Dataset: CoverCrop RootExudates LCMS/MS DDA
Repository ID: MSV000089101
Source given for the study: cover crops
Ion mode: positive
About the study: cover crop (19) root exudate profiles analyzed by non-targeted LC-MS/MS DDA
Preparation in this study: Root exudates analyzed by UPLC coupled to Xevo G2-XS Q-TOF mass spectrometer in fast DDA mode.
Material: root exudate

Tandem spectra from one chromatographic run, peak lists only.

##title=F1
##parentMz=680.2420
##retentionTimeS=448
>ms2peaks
151.099 = 7
163.084 = 8
174.107 = 7
207.056 = 7
215.091 = 20
215.099 = 9
265.093 = 15
265.108 = 56
265.118 = 19
266.115 = 16
339.655 = 7
364.238 = 7
381.112 = 9
413.129 = 31
414.151 = 9
471.166 = 100
472.152 = 7
472.178 = 14
541.174 = 8
574.300 = 10
627.206 = 38
641.361 = 8
645.220 = 31
646.226 = 9
662.420 = 7
663.366 = 12
663.402 = 8
672.668 = 8
$$$$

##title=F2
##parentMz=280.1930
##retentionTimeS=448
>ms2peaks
81.071 = 7
91.058 = 11
93.069 = 16
95.083 = 40
95.088 = 47
96.044 = 7
103.056 = 7
105.036 = 10
107.089 = 14
111.078 = 7
111.119 = 7
114.098 = 14
121.108 = 19
125.107 = 16
138.133 = 7
151.117 = 13
153.123 = 7
155.092 = 15
163.114 = 10
173.050 = 7
198.125 = 13
201.041 = 46
201.057 = 13
202.050 = 100
202.065 = 43
208.124 = 8
223.105 = 7
253.099 = 14
$$$$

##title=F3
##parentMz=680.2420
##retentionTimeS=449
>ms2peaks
149.026 = 14
207.063 = 16
207.069 = 10
239.070 = 9
265.111 = 54
266.123 = 6
355.089 = 6
358.137 = 9
366.097 = 11
394.228 = 7
401.185 = 7
413.125 = 12
414.128 = 8
433.313 = 7
436.322 = 10
453.158 = 9
471.165 = 100
471.189 = 19
472.170 = 28
569.158 = 13
572.799 = 6
577.217 = 8
607.962 = 7
627.204 = 22
627.229 = 14
645.211 = 31
652.354 = 7
662.352 = 13
$$$$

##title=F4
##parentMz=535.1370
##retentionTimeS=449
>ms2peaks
99.045 = 27
99.084 = 15
131.090 = 17
147.075 = 16
210.102 = 15
229.045 = 25
229.055 = 36
230.044 = 18
251.175 = 20
259.199 = 15
265.109 = 100
266.109 = 18
267.115 = 30
277.126 = 21
277.228 = 21
311.181 = 20
317.116 = 38
347.188 = 21
367.123 = 17
385.380 = 16
393.206 = 25
397.175 = 16
416.248 = 21
435.131 = 86
437.234 = 18
447.227 = 23
450.285 = 25
481.377 = 16
$$$$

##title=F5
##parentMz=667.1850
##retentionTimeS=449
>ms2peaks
118.051 = 13
171.122 = 11
207.068 = 44
256.119 = 23
265.107 = 100
266.114 = 45
267.165 = 13
362.157 = 16
386.230 = 15
391.146 = 17
393.230 = 14
423.733 = 13
431.487 = 13
440.736 = 49
443.138 = 25
443.185 = 16
453.127 = 26
494.160 = 24
508.574 = 12
519.127 = 12
556.263 = 15
558.904 = 19
568.309 = 12
585.927 = 14
609.090 = 11
609.289 = 16
610.406 = 13
660.299 = 24
$$$$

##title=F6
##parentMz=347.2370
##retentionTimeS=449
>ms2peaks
79.983 = 23
109.106 = 23
120.009 = 23
132.079 = 34
136.085 = 35
137.063 = 64
149.029 = 66
161.055 = 25
161.088 = 32
162.131 = 48
163.149 = 23
166.062 = 57
176.973 = 27
193.101 = 24
203.042 = 32
203.083 = 25
218.082 = 25
225.095 = 37
253.172 = 26
259.167 = 37
265.169 = 25
266.151 = 55
300.237 = 100
306.174 = 35
307.172 = 24
329.208 = 25
330.237 = 64
330.296 = 47
$$$$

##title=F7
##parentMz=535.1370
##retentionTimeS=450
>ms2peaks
171.010 = 21
181.123 = 23
189.055 = 32
207.064 = 57
207.077 = 22
221.114 = 23
229.058 = 32
241.170 = 23
245.121 = 35
256.097 = 23
265.104 = 100
265.156 = 22
271.076 = 23
307.112 = 26
331.200 = 28
373.225 = 43
409.200 = 32
431.104 = 40
435.121 = 98
435.140 = 77
436.137 = 59
440.042 = 25
475.161 = 26
477.244 = 33
494.132 = 33
499.380 = 28
507.245 = 23
535.131 = 30
$$$$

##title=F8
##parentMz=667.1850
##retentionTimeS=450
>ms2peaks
121.030 = 25
149.031 = 32
157.053 = 39
207.053 = 15
207.067 = 60
215.094 = 21
215.178 = 21
265.100 = 32
265.110 = 100
265.127 = 17
266.120 = 15
346.127 = 19
421.156 = 24
443.129 = 20
457.699 = 17
461.157 = 16
488.167 = 15
493.141 = 20
496.220 = 16
602.139 = 15
611.159 = 20
614.719 = 19
627.345 = 15
630.300 = 24
631.307 = 15
631.390 = 18
638.332 = 23
644.349 = 15
$$$$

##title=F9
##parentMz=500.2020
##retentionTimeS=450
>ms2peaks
95.080 = 10
183.079 = 10
207.058 = 26
207.070 = 13
233.061 = 10
233.181 = 27
236.130 = 15
265.107 = 100
266.215 = 11
300.059 = 11
331.806 = 12
353.143 = 13
373.869 = 18
375.119 = 11
386.120 = 13
388.121 = 11
395.296 = 12
398.232 = 27
418.151 = 18
419.148 = 21
421.347 = 15
424.152 = 11
442.202 = 46
455.208 = 16
465.260 = 11
467.692 = 27
482.282 = 12
482.303 = 18
$$$$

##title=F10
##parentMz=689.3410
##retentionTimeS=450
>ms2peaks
99.040 = 4
175.130 = 5
207.072 = 4
266.131 = 4
301.182 = 5
363.163 = 4
380.067 = 4
393.252 = 7
431.136 = 5
482.251 = 4
482.284 = 7
515.236 = 4
521.775 = 4
528.523 = 5
539.361 = 5
553.190 = 4
555.255 = 5
588.360 = 4
589.220 = 7
591.182 = 10
623.374 = 4
625.707 = 6
627.556 = 5
643.104 = 4
660.853 = 6
661.342 = 5
661.356 = 10
689.351 = 100
$$$$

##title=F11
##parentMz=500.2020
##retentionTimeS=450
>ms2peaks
59.053 = 17
104.056 = 11
115.076 = 14
131.883 = 11
133.093 = 11
161.096 = 14
184.107 = 10
189.064 = 20
192.103 = 11
236.121 = 10
244.200 = 13
265.109 = 100
276.153 = 11
286.074 = 12
286.324 = 11
308.061 = 10
311.177 = 42
315.189 = 12
319.188 = 15
338.271 = 11
360.150 = 13
419.072 = 13
429.109 = 10
441.184 = 14
442.180 = 14
459.196 = 10
464.281 = 15
465.216 = 21
$$$$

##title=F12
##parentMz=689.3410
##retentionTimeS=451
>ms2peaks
208.074 = 100
265.172 = 36
277.080 = 35
283.787 = 45
320.158 = 63
327.056 = 37
403.674 = 37
411.840 = 37
422.219 = 40
422.667 = 40
448.184 = 40
458.261 = 59
483.141 = 45
495.778 = 67
523.160 = 40
532.268 = 38
585.911 = 60
591.169 = 62
592.253 = 37
593.245 = 73
623.209 = 51
625.273 = 37
631.147 = 56
646.027 = 47
653.335 = 50
672.098 = 42
672.358 = 49
684.721 = 51
$$$$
